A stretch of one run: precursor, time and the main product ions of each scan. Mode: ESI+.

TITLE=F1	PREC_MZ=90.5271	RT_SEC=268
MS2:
88.0218=100,
79.0213=31,
88.2241=10,
88.2416=8

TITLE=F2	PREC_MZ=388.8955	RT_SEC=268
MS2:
388.8944=100,
370.8814=63,
350.8673=38,
387.2259=37,
323.8581=33,
215.0933=32,
366.8715=32,
378.8662=31,
386.8949=28,
374.8152=28,
368.8819=26,
306.3584=26,
131.0824=25,
332.8748=25,
334.8602=23,
347.9054=23,
299.9061=23,
351.0836=22,
362.8677=22,
353.8736=22,
233.8911=21,
205.1264=20,
225.0752=20,
369.1621=20,
297.0735=20,
362.3812=20,
336.8633=20,
352.8693=19,
359.8789=19,
296.8438=17,
371.0706=15,
354.8792=15,
314.8576=15,
328.3776=15,
328.8526=13,
274.8897=13

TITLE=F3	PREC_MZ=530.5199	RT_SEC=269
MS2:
507.5082=100,
280.9283=89,
507.9971=78,
404.4895=77,
194.1208=72,
528.0151=72,
498.4956=67,
226.8971=65,
520.0033=63,
175.0982=59,
485.9037=58,
463.8303=56,
344.8443=55,
103.0727=54,
508.5320=53,
398.7943=49,
527.8389=49,
369.1916=49,
377.9802=48,
427.8404=46,
499.0021=46,
499.8446=46,
225.0886=45,
357.8654=45,
450.8621=44,
510.3237=43,
498.4650=42,
516.5128=42,
251.1672=41,
499.4977=41,
501.0713=41,
515.0073=40,
133.0841=39,
469.7965=39,
506.8085=37,
426.8457=36

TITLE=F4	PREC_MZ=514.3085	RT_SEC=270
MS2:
514.3036=100,
511.2887=33,
511.7939=29,
103.0731=26,
300.9075=25,
202.1196=22,
340.9017=22,
117.0931=21,
329.8814=20,
308.9074=20,
267.8527=19,
171.0148=19,
89.0649=19,
484.2482=18,
484.8305=18,
431.7676=18,
476.1459=18,
511.0186=17,
422.7901=17,
286.3588=16,
347.3651=16,
381.1583=16,
315.2731=15,
265.1025=15,
293.9045=15,
456.8356=15,
505.2759=15,
454.7537=14,
459.3258=14,
167.0758=14,
498.1359=14,
350.4116=13,
117.1329=13,
486.9550=13,
352.1189=13,
277.0914=13

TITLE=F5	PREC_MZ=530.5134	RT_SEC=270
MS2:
507.4995=100,
498.5245=58,
492.2310=57,
465.3341=57,
349.1930=49,
453.9775=48,
506.8213=48,
359.1945=40,
426.1403=39,
427.7680=38,
500.2256=38,
499.4955=38,
123.1173=38,
283.1649=37,
467.8753=37,
333.1566=36,
101.0591=36,
498.4850=36,
499.1315=36,
262.9286=35,
330.1312=35,
375.8805=34,
517.0369=33,
139.0228=33,
151.0868=33,
468.8228=33,
451.5010=33,
485.1539=33,
487.3203=32,
492.0760=31,
103.0793=31,
518.9955=31,
525.8219=31,
271.9185=30,
415.4340=30,
454.7739=30

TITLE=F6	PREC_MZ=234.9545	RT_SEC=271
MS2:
234.9518=100,
216.9388=34,
209.9347=25,
204.9408=22,
225.0694=20,
209.0647=18,
228.9625=17,
183.1049=16,
176.0283=16,
198.9296=14,
219.0630=13,
218.9440=13,
133.0631=12

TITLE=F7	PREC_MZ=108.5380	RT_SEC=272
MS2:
79.0177=100,
100.0360=83,
88.0251=70,
97.0285=65,
102.0362=65

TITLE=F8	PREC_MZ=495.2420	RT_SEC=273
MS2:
495.2443=100,
233.9345=13,
410.8517=11,
436.8436=10,
465.5256=10,
382.1546=9,
319.0284=9,
302.8686=8,
255.8738=8,
273.1597=8,
292.8193=8,
330.8962=8,
367.1529=8,
338.2604=7,
214.9263=7,
460.6838=7,
405.1825=7,
398.0979=7,
457.2882=7,
336.2434=7,
425.0081=6,
362.8314=6,
343.8265=6,
224.9252=6,
414.8202=6,
276.8513=6,
181.0801=6,
419.8945=6,
493.3180=6,
203.0756=5,
322.8436=5,
233.0691=5,
478.8133=5,
434.8207=5,
408.0624=5,
250.0968=5

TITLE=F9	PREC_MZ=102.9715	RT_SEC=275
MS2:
84.9604=100,
102.9695=38,
88.0208=33,
90.0058=28,
79.0187=23,
90.0173=20,
100.0525=8,
88.0673=7

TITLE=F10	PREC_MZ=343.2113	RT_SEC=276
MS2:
341.2602=100,
290.9103=73,
109.0921=69,
297.8600=69,
333.1477=67,
234.9225=64,
272.8999=64,
243.8632=62,
308.9055=60,
168.0824=58,
300.9053=56,
341.1734=53,
240.2300=47,
208.8949=41,
231.0570=34,
266.8599=26,
323.2481=25,
324.9244=21,
294.8342=13

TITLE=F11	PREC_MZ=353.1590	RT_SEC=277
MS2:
353.1584=100,
237.8989=15,
302.0620=14,
199.0692=14,
313.9732=13,
294.8645=13,
300.9128=13,
149.0713=12,
341.1996=11,
299.1602=11,
225.0926=11,
240.2278=9,
308.9221=9,
283.0531=8,
111.0738=8,
336.9052=8,
258.0405=8,
282.8784=8,
351.3069=7,
248.7654=7,
272.8882=7,
232.8532=7,
297.9116=6,
326.9072=6,
273.0894=6,
344.9398=6,
351.2572=6,
236.8707=6,
351.1747=6,
157.0714=5,
251.7246=5,
216.9039=4

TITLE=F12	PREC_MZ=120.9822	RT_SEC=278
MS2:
84.9609=100,
120.9817=64,
102.9717=38,
104.1273=5,
103.0349=4

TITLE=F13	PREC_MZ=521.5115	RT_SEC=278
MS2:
498.4975=100,
507.4995=90,
498.9956=63,
519.3292=39,
482.8064=32,
147.1009=31,
507.9976=29,
292.9043=27,
133.0864=26,
103.0766=25,
470.9248=25,
358.8520=23,
199.0891=23,
320.8711=23,
445.3444=22,
265.0947=22,
519.2899=22,
107.0863=21,
273.1477=21,
221.9363=21,
508.6728=20,
504.0188=20,
202.1235=19,
436.8948=19,
282.1691=18,
388.8590=18,
389.2800=18,
229.9216=17,
173.0057=17,
482.3005=16,
451.5097=16,
490.8957=16,
314.3841=16,
516.5053=16,
311.1193=16,
492.1079=16

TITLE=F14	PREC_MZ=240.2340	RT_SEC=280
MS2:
240.2307=100,
174.9689=39,
188.9731=37,
222.9269=28,
89.0561=18,
230.9321=18,
222.2047=12,
214.1792=7,
223.0463=6

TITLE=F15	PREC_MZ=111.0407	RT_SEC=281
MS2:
99.0121=100,
97.0310=90,
91.0339=89,
88.0223=87,
79.0191=83,
87.0031=65,
96.0107=63,
98.9615=40

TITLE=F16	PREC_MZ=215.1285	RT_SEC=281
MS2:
105.0557=100,
106.0594=17,
146.0619=16,
202.1439=13,
202.7705=11,
156.0679=11,
192.9923=10,
123.0704=9,
106.0343=5

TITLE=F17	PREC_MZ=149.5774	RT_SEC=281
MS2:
129.0639=100,
140.9532=74,
124.0537=54,
120.9792=16

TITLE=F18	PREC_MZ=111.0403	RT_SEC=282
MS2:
99.5329=100,
98.5118=93,
90.5284=82,
108.5351=57,
100.0323=54,
88.0245=50,
79.0202=46,
81.5184=40

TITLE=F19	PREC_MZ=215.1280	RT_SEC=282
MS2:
105.0546=100,
197.9848=34,
203.1112=34,
97.1008=32,
174.9758=30,
152.9544=29,
104.0465=22,
196.0082=21,
215.1284=9

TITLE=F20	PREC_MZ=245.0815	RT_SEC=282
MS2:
234.9329=100,
187.1065=99,
226.9262=99,
218.9048=96,
226.1800=86,
238.1027=66

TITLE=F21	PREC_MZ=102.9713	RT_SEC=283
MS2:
84.9619=100,
102.9682=70,
97.0285=36,
81.0194=3

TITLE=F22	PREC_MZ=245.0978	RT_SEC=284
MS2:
245.1015=100,
243.1308=94,
234.1279=86,
223.1198=76,
232.1255=44,
214.1162=40,
240.0183=36,
203.9969=20,
242.0151=20,
232.9870=19,
235.1304=17,
214.2177=16,
234.1950=16,
231.1085=15,
213.7496=15,
176.9529=14,
225.7640=13,
226.2595=13,
126.0182=13,
216.2162=12,
225.1208=12,
227.1962=12,
223.2375=12,
170.9591=11,
230.9833=11,
88.0769=11,
202.9070=11,
223.0142=11,
208.9923=10

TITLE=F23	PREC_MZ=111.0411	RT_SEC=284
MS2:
88.0244=100,
108.5375=72,
90.5252=69,
99.5321=63,
98.5122=54,
111.0417=24,
101.1581=19,
90.6618=6,
99.7046=3

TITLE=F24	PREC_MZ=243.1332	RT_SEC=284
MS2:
243.1308=100,
234.1271=87,
240.0231=20,
225.1195=16,
232.1281=13,
212.9738=12,
223.1206=10,
216.1156=10,
224.1243=9,
241.1277=8,
188.9779=8,
205.1141=8,
222.0105=7,
234.2785=6,
230.9844=6,
222.7715=5,
235.1663=5,
170.9655=4,
219.1252=4,
233.1259=4,
86.9770=3,
214.9914=3,
131.0017=3,
189.1120=3,
227.1075=3

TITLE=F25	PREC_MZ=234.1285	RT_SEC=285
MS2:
234.1267=100,
223.1203=51,
232.1217=48,
222.0110=48,
204.0005=35,
188.9747=28,
212.9752=16,
230.9932=15,
196.1059=14,
225.1231=12,
215.1122=12,
198.9334=11,
205.1079=11,
176.9543=10,
214.1134=9,
211.9578=8,
224.1171=8,
88.0769=8,
152.9639=7,
194.9666=7,
228.0519=7,
226.2638=7,
160.9616=7,
178.9667=7,
222.7486=7

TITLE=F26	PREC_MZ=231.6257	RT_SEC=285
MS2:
223.1187=100,
222.0171=83,
224.1237=66,
152.9521=55,
214.9869=46,
214.9642=39,
196.1061=39,
227.2204=38,
228.1734=38,
217.2297=35,
191.0803=31,
188.9709=31,
205.1104=29,
204.0053=27,
212.9781=25,
212.9389=22,
206.9855=21

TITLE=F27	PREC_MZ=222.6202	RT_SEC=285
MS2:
214.1169=100,
146.0656=55,
177.0549=55,
209.9507=46,
178.9766=37,
184.9508=37,
194.9681=36,
170.9705=35,
215.1407=33,
205.1033=31,
212.9689=30,
215.1691=29,
201.9523=27,
196.9816=26,
203.9994=25,
207.0267=25,
176.9503=24,
159.9611=17,
197.0842=13

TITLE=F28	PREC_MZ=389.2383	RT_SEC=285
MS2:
380.2264=100,
352.2511=63,
389.2355=51,
212.9720=45,
380.7316=30,
360.0120=27,
371.2203=24,
176.9537=23,
352.8711=22,
194.9678=19,
381.7313=19,
381.2331=18,
274.8969=18,
184.0614=16,
353.2618=15,
334.7875=15,
230.9803=14,
386.8851=14,
378.0096=13,
382.2346=13,
385.7977=13,
380.3714=13,
238.8823=12,
314.8573=12,
316.8505=12,
296.1348=12,
372.8818=12,
368.8810=11,
343.9946=11,
314.8381=11,
382.4225=10,
305.1369=10,
215.2579=10,
329.9159=10,
294.9162=10,
341.8202=9

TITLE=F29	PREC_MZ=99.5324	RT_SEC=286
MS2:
88.0244=100,
97.0277=80,
79.0176=42,
90.9214=6

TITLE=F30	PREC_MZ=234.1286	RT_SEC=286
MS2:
211.9606=100,
223.1106=68,
231.9371=66,
150.0334=59,
222.9364=56,
216.1105=55,
219.0824=52,
202.9489=51,
216.9438=51,
147.1172=49,
203.9918=49,
171.0831=48,
219.2582=46,
230.9738=46,
206.9839=44,
232.2566=43,
209.9485=42,
225.1877=41,
130.0468=40,
198.9266=40,
182.9018=36,
193.9390=36,
176.9543=32,
232.1199=32,
183.9362=31,
229.9656=30,
205.9846=30

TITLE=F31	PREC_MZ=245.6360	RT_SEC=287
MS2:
243.1333=100,
234.1221=50,
232.1250=30,
197.1047=27,
212.0772=25,
241.1304=25,
242.0259=22,
152.9498=18,
222.0088=16,
203.1024=14,
208.9270=14,
189.1142=10,
237.2796=6

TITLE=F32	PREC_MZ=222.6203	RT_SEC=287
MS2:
193.9497=100,
173.9329=94,
99.9736=84,
186.9532=72,
149.0291=63,
133.0863=57,
146.9513=56,
180.1106=52,
160.0360=49,
203.0631=49,
188.9680=48,
191.9418=43

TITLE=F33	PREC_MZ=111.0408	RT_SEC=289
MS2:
88.0236=100,
99.5308=94,
97.0297=79,
90.5264=41,
108.5379=28,
101.0323=20,
98.5136=15,
99.2462=9,
99.3089=4,
105.7082=3,
90.6237=3

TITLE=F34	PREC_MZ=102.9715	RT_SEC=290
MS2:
99.5311=100,
84.9617=82,
102.9718=22,
97.5241=9,
92.5034=4

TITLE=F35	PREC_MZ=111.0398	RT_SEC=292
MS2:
88.0239=100,
97.0297=92,
79.0183=36,
100.0372=23,
87.0051=19,
91.0291=18,
96.0101=11,
102.0358=10,
74.9752=10,
99.0141=10,
109.0392=5,
92.1029=3

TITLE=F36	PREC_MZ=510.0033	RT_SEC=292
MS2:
507.4994=100,
498.4903=41,
329.8838=25,
507.2998=21,
506.8139=19,
133.0868=16,
489.9596=13,
318.2786=13,
442.9944=12,
507.8057=12,
398.9348=12,
408.8079=12,
502.3910=12,
103.0779=11,
365.8578=11,
393.2076=11,
325.1273=10,
433.9507=10,
228.9230=9,
273.8499=9,
298.9251=9,
414.7737=9,
261.0973=9,
452.0131=9,
473.0824=9,
435.2228=9,
199.0968=8,
493.2935=8,
507.7549=8,
491.8107=8,
241.1618=8,
279.1568=8,
386.9041=8,
507.1477=8,
498.5702=7,
500.4860=7

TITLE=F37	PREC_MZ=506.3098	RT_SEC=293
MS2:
506.3087=100,
498.4934=34,
503.8093=25,
332.8662=16,
315.1781=14,
374.8481=14,
322.8796=11,
216.1423=11,
284.1369=11,
503.3200=10,
326.2320=10,
419.8181=10,
390.2207=10,
148.1108=10,
365.2033=10,
434.7686=10,
286.8544=10,
469.2301=9,
488.8217=9,
238.9510=9,
279.1818=9,
372.8409=9,
387.2308=9,
247.9305=9,
293.8647=9,
465.8387=9,
403.2361=9,
103.0861=8,
256.9779=8,
215.1225=8,
389.8561=8,
489.3292=8,
275.8855=8,
291.9289=8

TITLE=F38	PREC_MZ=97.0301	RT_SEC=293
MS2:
88.0216=100,
89.0118=91

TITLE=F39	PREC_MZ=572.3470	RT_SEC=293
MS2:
572.3441=100,
103.0751=20,
177.1098=15,
117.0930=11,
569.8431=9,
378.2321=8,
133.0869=7,
417.8261=6,
262.9196=6,
473.9536=6,
227.9056=6,
393.0041=5,
234.9380=5,
456.8269=5,
300.8716=5,
271.1508=5,
435.8355=5,
529.3029=5,
321.1252=5,
183.0558=5,
516.3304=5,
266.0818=4,
422.1384=4,
287.1137=4,
397.9369=4,
473.0718=4,
449.8221=4,
388.9741=4,
520.7822=4,
97.0991=4,
460.8731=4,
550.9953=4,
234.1500=4,
522.3005=4

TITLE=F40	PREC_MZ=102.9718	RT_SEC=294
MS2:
88.0236=100,
84.9609=92,
97.0281=30,
94.9664=4

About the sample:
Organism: Homo sapiens
Mass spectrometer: maXis
Material: facial skin swab
Extract: ethanol-water 1:1
Clinical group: healthy
Method: C18 reverse phase, ESI positive, maXis
Title: Shiseido skin samples
Keywords: skin, beauty products
Repository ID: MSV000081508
